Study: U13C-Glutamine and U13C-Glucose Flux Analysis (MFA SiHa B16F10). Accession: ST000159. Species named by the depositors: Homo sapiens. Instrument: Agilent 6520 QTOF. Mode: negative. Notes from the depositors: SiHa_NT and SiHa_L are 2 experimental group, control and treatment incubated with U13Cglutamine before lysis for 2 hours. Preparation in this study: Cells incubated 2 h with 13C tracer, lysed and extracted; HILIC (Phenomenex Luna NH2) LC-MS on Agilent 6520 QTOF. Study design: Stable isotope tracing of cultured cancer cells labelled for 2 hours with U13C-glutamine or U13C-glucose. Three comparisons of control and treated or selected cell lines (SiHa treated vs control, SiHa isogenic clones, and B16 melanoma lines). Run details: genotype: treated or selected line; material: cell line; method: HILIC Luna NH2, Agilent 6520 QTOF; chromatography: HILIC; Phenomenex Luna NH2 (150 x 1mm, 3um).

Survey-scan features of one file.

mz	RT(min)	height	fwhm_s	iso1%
330.981	15.85	1.2e3	14	-
391.971	15.85	1.1e3	15	-
272.002	15.87	3.1e3	26	-
176.934	15.87	3.0e3	20	-
523.012	15.87	2.0e3	14	-
538.985	15.87	1.4e3	13	-
254.966	15.87	1.3e3	12	-
909.079	15.87	1.1e3	16	-
113.044	15.87	1.0e3	16	-
168.983	15.87	1.0e3	5	-
367.949	15.88	3.4e3	23	-
865.116	15.88	2.8e3	12	28
487.010	15.88	2.6e3	18	-
263.081	15.88	2.3e3	5	-
714.023	15.88	1.9e3	17	-
887.098	15.88	1.6e3	13	-
269.984	15.88	1.5e3	10	-
313.999	15.88	1.4e3	6	-
925.058	15.88	1.4e3	14	-
403.056	15.88	1.3e3	18	-
443.953	15.88	1.2e3	16	-
670.055	15.90	3.4e3	14	24
349.977	15.90	3.3e3	24	-
444.058	15.90	3.1e3	14	34
501.030	15.90	2.9e3	13	-
315.970	15.90	1.8e3	31	-
903.073	15.90	1.5e3	13	-
177.040	15.90	1.5e3	24	-
881.087	15.90	1.0e3	13	-
729.999	15.90	1.0e3	16	-
367.945	15.92	3.3e3	11	-
405.976	15.92	2.2e3	27	-
345.969	15.92	1.9e3	25	-
333.960	15.92	1.4e3	18	-
241.001	15.92	1.3e3	10	-
843.134	15.92	1.1e3	11	-
518.961	15.93	1.6e3	21	-
269.978	15.93	1.5e3	13	-
524.973	15.93	1.2e3	18	-
198.918	15.95	3.2e3	15	-
325.960	15.95	1.6e3	27	-
212.033	15.95	1.3e3	12	-
381.926	15.95	1.2e3	22	-
496.975	15.95	1.1e3	20	-
421.949	15.97	1.0e3	29	-
387.954	15.98	1.6e3	14	-
409.946	15.98	1.5e3	14	-
425.924	15.98	1.4e3	20	-
839.091	16.02	2.1e3	14	-
116.008	16.02	2.0e3	19	-
616.130	16.03	3.8e3	4	-
635.110	16.03	2.3e3	5	-
71.015	16.03	1.9e3	21	-
846.143	16.03	1.1e3	13	-
877.049	16.05	1.2e3	15	-
618.133	16.07	3.0e3	6	-
235.992	16.07	2.6e3	26	-
861.075	16.07	1.5e3	13	-
254.961	16.07	1.2e3	13	-
73.026	16.07	1.1e3	22	-
657.077	16.07	1.1e3	12	-
804.083	16.08	2.3e3	12	-
536.067	16.08	2.0e3	20	-
672.030	16.08	1.4e3	22	-
353.061	16.08	1.2e3	9	-
610.082	16.10	3.5e3	7	-
880.023	16.10	1.7e3	51	-
241.001	16.10	1.4e3	16	-
461.291	16.10	1.0e3	36	-
842.046	16.12	1.5e3	13	-
826.068	16.12	1.3e3	12	45
641.095	16.12	1.2e3	12	-
658.077	16.12	1.1e3	13	-
305.543	16.13	3.6e3	19	-
237.993	16.13	3.3e3	26	-
652.054	16.13	2.7e3	19	-
306.546	16.13	2.6e3	20	21
285.095	16.13	1.7e3	14	-
247.037	16.13	1.5e3	7	-
248.035	16.13	1.5e3	4	-
820.059	16.13	1.3e3	13	-
855.066	16.13	1.2e3	16	-
633.071	16.15	3.6e3	18	-
649.044	16.15	2.4e3	23	-
494.047	16.15	1.6e3	24	-
590.040	16.15	1.4e3	22	59
596.062	16.15	1.4e3	16	-
655.062	16.15	1.4e3	17	-
631.012	16.17	3.7e3	19	-
594.051	16.17	2.9e3	18	-
587.028	16.17	2.8e3	21	-
666.011	16.17	2.4e3	17	-
651.063	16.17	2.2e3	21	-
188.938	16.17	1.4e3	19	-
632.054	16.17	1.2e3	7	-
784.147	16.17	1.1e3	21	-
671.024	16.17	1.0e3	16	-
601.065	16.17	1.0e3	19	-
563.067	16.18	3.5e3	22	28
132.030	16.18	2.1e3	14	-
193.041	16.18	1.6e3	9	-
639.085	16.18	1.4e3	5	-
282.030	16.18	1.3e3	16	-
300.047	16.20	1.8e3	25	-
287.539	16.20	1.7e3	12	-
111.020	16.20	1.4e3	16	-
656.062	16.20	1.3e3	13	-
468.130	16.20	1.1e3	24	-
317.975	16.22	2.3e3	29	-
233.042	16.22	1.4e3	11	-
146.041	16.22	1.3e3	16	-
533.078	16.22	1.3e3	20	-
463.036	16.23	2.8e3	20	-
316.973	16.23	2.6e3	30	-
592.046	16.23	2.3e3	20	-
603.004	16.23	2.2e3	20	-
348.087	16.23	1.6e3	39	-
485.016	16.23	1.3e3	23	-
313.976	16.23	1.3e3	7	-
368.062	16.23	1.3e3	6	-
353.056	16.23	1.3e3	11	-
384.984	16.23	1.1e3	9	-
366.996	16.23	1.1e3	13	-
255.114	16.25	3.5e3	11	-
333.091	16.25	3.0e3	14	-
595.055	16.25	2.2e3	18	-
600.073	16.25	2.1e3	18	-
621.119	16.25	1.6e3	9	-
481.099	16.25	1.4e3	17	-
335.902	16.25	1.3e3	18	-
309.075	16.25	1.2e3	12	-
427.080	16.27	3.8e3	23	30
215.973	16.27	3.4e3	17	-
349.051	16.27	1.9e3	13	-
664.118	16.27	1.8e3	18	-
287.540	16.27	1.7e3	12	-
195.997	16.27	1.3e3	14	-
464.048	16.27	1.3e3	22	-
389.978	16.27	1.2e3	16	-
312.992	16.27	1.1e3	19	-
535.040	16.28	2.3e3	19	-
326.966	16.28	1.8e3	5	-
646.991	16.28	1.6e3	8	-
706.992	16.28	1.6e3	15	-
304.057	16.28	1.5e3	18	-
597.064	16.28	1.5e3	22	-
407.947	16.28	1.4e3	17	-
319.045	16.28	1.4e3	19	-
234.028	16.30	3.4e3	18	-
388.054	16.30	1.9e3	7	-
254.966	16.30	1.8e3	22	-
713.000	16.30	1.1e3	17	-
134.971	16.32	1.9e3	35	-
691.018	16.32	1.8e3	14	-
728.973	16.32	1.7e3	14	-
384.991	16.32	1.7e3	17	-
330.972	16.32	1.3e3	10	-
999.920	16.33	3.4e3	4	-
523.045	16.33	2.9e3	11	25
561.009	16.33	1.0e3	10	-
216.912	16.35	2.9e3	12	-
523.049	16.35	2.6e3	15	28
176.929	16.35	2.1e3	34	-
529.051	16.35	1.6e3	23	-
314.891	16.35	1.6e3	19	-
337.900	16.35	1.2e3	60	-
293.895	16.35	1.0e3	23	-
254.901	16.37	2.0e3	9	-
234.916	16.37	1.6e3	11	-
253.912	16.37	1.3e3	9	-
356.991	16.37	1.2e3	14	-
338.898	16.37	1.1e3	18	-
309.941	16.37	1.1e3	14	-
296.057	16.38	2.2e3	19	-
198.955	16.38	2.1e3	16	-
348.904	16.38	2.0e3	13	-
236.910	16.38	1.6e3	23	-
363.010	16.38	1.5e3	14	-
405.036	16.38	1.2e3	9	-
332.866	16.38	1.1e3	9	-
330.875	16.40	2.6e3	13	-
287.954	16.40	1.9e3	12	-
390.829	16.40	1.4e3	17	-
264.031	16.40	1.3e3	9	-
485.010	16.40	1.1e3	12	-
343.020	16.40	1.1e3	9	-
265.147	16.42	3.4e3	65	-
366.928	16.42	2.3e3	13	-
308.880	16.42	2.1e3	14	-
352.852	16.42	2.1e3	20	-
270.932	16.42	2.0e3	31	-
327.054	16.42	1.8e3	9	-
335.898	16.42	1.5e3	23	-
326.907	16.42	1.0e3	9	-
266.940	16.43	3.4e3	10	-
334.863	16.43	3.3e3	19	-
338.064	16.43	2.3e3	12	-
420.994	16.43	2.1e3	12	-
327.048	16.43	1.9e3	20	-
390.833	16.43	1.3e3	13	-
152.933	16.43	1.1e3	58	-
157.924	16.43	1.1e3	11	-
188.960	16.45	2.9e3	9	-
478.985	16.45	2.0e3	10	-
382.102	16.45	1.4e3	8	-
502.007	16.45	1.3e3	10	-
386.033	16.45	1.2e3	13	-
401.005	16.47	3.5e3	12	28
305.047	16.47	2.9e3	7	-
330.867	16.47	2.6e3	6	-
354.045	16.47	2.5e3	19	-
275.093	16.47	2.3e3	6	-
482.101	16.47	2.1e3	17	-
331.055	16.47	2.0e3	11	-
346.838	16.47	1.7e3	17	-
483.999	16.47	1.3e3	11	-
88.989	16.47	1.3e3	8	-
340.933	16.47	1.0e3	6	-
238.895	16.47	1.0e3	9	-
145.015	16.48	1.7e3	13	-
444.021	16.48	1.6e3	12	-
304.061	16.48	1.5e3	42	-
326.039	16.48	1.4e3	8	-
338.895	16.48	1.0e3	16	-
360.985	16.50	2.0e3	21	-
208.934	16.50	1.7e3	10	-
236.025	16.50	1.3e3	7	-
276.869	16.50	1.0e3	7	-
345.010	16.52	1.8e3	10	-
366.008	16.52	1.5e3	33	-
195.034	16.52	1.5e3	11	-
254.959	16.53	1.7e3	32	-
424.032	16.53	1.6e3	17	-
166.020	16.53	1.1e3	10	-
444.013	16.53	1.1e3	11	-
325.032	16.55	2.3e3	9	-
344.030	16.55	2.3e3	60	-
370.867	16.55	1.3e3	14	-
406.016	16.55	1.1e3	10	-
176.923	16.58	1.8e3	7	-
271.099	16.58	1.6e3	74	-
352.074	16.58	1.5e3	23	-
331.060	16.58	1.5e3	8	-
1001.918	16.60	3.5e3	4	-
368.035	16.60	2.5e3	19	-
345.016	16.60	2.2e3	14	-
120.038	16.60	2.0e3	9	-
956.974	16.60	1.8e3	19	-
134.047	16.60	1.3e3	14	-
157.122	16.60	1.2e3	50	-
384.011	16.62	2.8e3	17	-
196.912	16.62	1.5e3	12	-
233.045	16.62	1.5e3	33	-
294.884	16.62	1.2e3	7	-
133.010	16.62	1.2e3	5	-
112.938	16.62	1.2e3	19	-
382.971	16.62	1.0e3	8	-
247.045	16.63	1.6e3	15	-
271.095	16.63	1.6e3	12	-
405.159	16.63	1.5e3	16	-
146.027	16.63	1.4e3	8	-
601.322	16.65	1.6e3	30	-
146.031	16.65	1.2e3	26	-
156.987	16.67	1.8e3	49	-
186.974	16.67	1.6e3	35	-
134.927	16.67	1.1e3	5	-
227.203	16.67	1.0e3	20	-
254.957	16.68	1.7e3	11	-
240.873	16.68	1.5e3	18	-
192.070	16.68	1.4e3	55	-
222.886	16.68	1.1e3	19	-
265.149	16.70	2.3e3	10	-
237.871	16.70	1.1e3	22	-
587.307	16.70	1.1e3	31	-
432.263	16.70	1.0e3	46	-
204.914	16.72	3.5e3	33	-
196.995	16.72	1.6e3	19	-
188.937	16.72	1.6e3	12	-
230.862	16.72	1.5e3	23	-
275.109	16.72	1.1e3	10	-
233.048	16.73	1.5e3	9	-
235.181	16.73	1.1e3	64	-
588.075	16.73	1.1e3	25	-
253.020	16.75	2.0e3	45	-
150.943	16.75	1.9e3	21	-
208.070	16.75	1.1e3	37	-
461.288	16.75	1.1e3	21	-
475.302	16.75	1.1e3	48	-
276.860	16.75	1.0e3	9	-
193.053	16.77	1.4e3	20	-
285.046	16.77	1.4e3	12	-
236.866	16.78	2.2e3	23	-
254.891	16.78	1.9e3	12	-
174.059	16.78	1.9e3	33	-
238.878	16.78	1.4e3	14	-
137.936	16.78	1.3e3	39	-
308.836	16.80	1.5e3	20	-
610.087	16.80	1.2e3	18	-
192.954	16.82	1.7e3	25	-
449.289	16.82	1.3e3	89	-
673.086	16.82	1.2e3	19	-
181.012	16.82	1.1e3	14	-
459.307	16.82	1.0e3	21	-
687.056	16.83	2.1e3	24	-
270.929	16.83	1.9e3	19	-
247.045	16.83	1.6e3	7	-
271.099	16.83	1.6e3	16	-
693.064	16.83	1.4e3	19	-
330.891	16.83	1.4e3	9	-
416.272	16.83	1.3e3	19	-
140.939	16.83	1.3e3	40	-
283.266	16.83	1.1e3	40	-
176.981	16.85	3.4e3	180	-
671.082	16.87	3.8e3	20	-
234.919	16.87	3.8e3	24	-
634.129	16.87	2.1e3	21	-
655.108	16.87	1.8e3	19	-
709.038	16.87	1.8e3	19	-
635.127	16.88	2.2e3	14	39
211.914	16.88	1.1e3	29	-
235.180	16.88	1.1e3	6	-
150.940	16.90	1.6e3	28	-
208.069	16.90	1.1e3	31	-
635.132	16.92	1.8e3	21	48
616.158	16.92	1.7e3	22	42
283.262	16.95	1.1e3	6	-
615.153	16.97	2.5e3	25	-
286.912	16.97	2.3e3	30	-
306.572	16.97	1.1e3	18	-
115.054	16.97	1.0e3	8	-
177.037	16.98	1.6e3	31	-
193.055	16.98	1.1e3	27	-
351.854	16.98	1.1e3	9	-
611.356	17.00	1.0e3	12	-
256.892	17.02	3.4e3	28	-
212.910	17.02	2.4e3	31	-
208.935	17.02	1.7e3	20	-
264.008	17.02	1.1e3	15	-
214.929	17.03	3.5e3	7	-
195.033	17.03	1.9e3	19	-
288.908	17.03	1.2e3	11	-
573.115	17.05	1.3e3	20	-
115.050	17.05	1.2e3	21	-
310.085	17.05	1.1e3	4	-
435.119	17.07	2.8e3	18	25
370.019	17.07	1.8e3	15	-
334.866	17.07	1.8e3	29	-
436.968	17.07	1.4e3	15	-
450.818	17.07	1.3e3	6	-
140.936	17.07	1.1e3	6	-
310.898	17.08	2.7e3	56	22
291.031	17.08	2.4e3	24	-
254.909	17.08	2.2e3	7	-
372.853	17.10	2.7e3	7	29
230.911	17.10	2.4e3	50	-
332.853	17.10	2.4e3	20	-
354.855	17.10	2.0e3	20	-
235.913	17.10	1.9e3	13	-
396.858	17.10	1.8e3	32	-
276.881	17.10	1.4e3	7	-
296.866	17.10	1.4e3	28	-
178.973	17.10	1.3e3	27	-
143.046	17.10	1.0e3	21	-
314.880	17.12	2.8e3	18	-
372.848	17.12	2.7e3	14	30
175.948	17.12	2.6e3	24	-
338.888	17.12	2.2e3	24	-
290.873	17.12	2.1e3	12	-
354.848	17.12	1.9e3	16	-
253.922	17.12	1.2e3	13	-
428.808	17.12	1.2e3	10	-
468.766	17.12	1.2e3	20	-
488.788	17.12	1.1e3	10	-
208.933	17.13	1.8e3	19	-
150.943	17.13	1.4e3	9	-
337.895	17.13	1.3e3	8	-
370.845	17.15	2.1e3	12	-
392.828	17.15	2.0e3	22	-
412.818	17.15	1.6e3	25	-
394.836	17.15	1.1e3	20	-
368.832	17.17	2.4e3	28	-
376.846	17.17	1.1e3	20	-
96.970	17.18	3.2e3	22	-
214.929	17.18	3.2e3	14	-
408.803	17.18	2.2e3	25	-
261.072	17.18	2.1e3	10	-
192.952	17.18	2.0e3	27	-
432.808	17.18	1.2e3	6	-
330.880	17.20	2.8e3	16	-
247.055	17.20	2.6e3	10	-
356.853	17.20	1.1e3	5	-
229.047	17.20	1.0e3	6	-
118.952	17.22	1.9e3	21	-
328.833	17.22	1.6e3	29	-
448.783	17.22	1.0e3	15	-
134.928	17.25	2.2e3	34	-
346.845	17.25	1.8e3	34	-
410.810	17.25	1.6e3	27	-
390.820	17.25	1.6e3	12	-
193.053	17.25	1.4e3	25	-
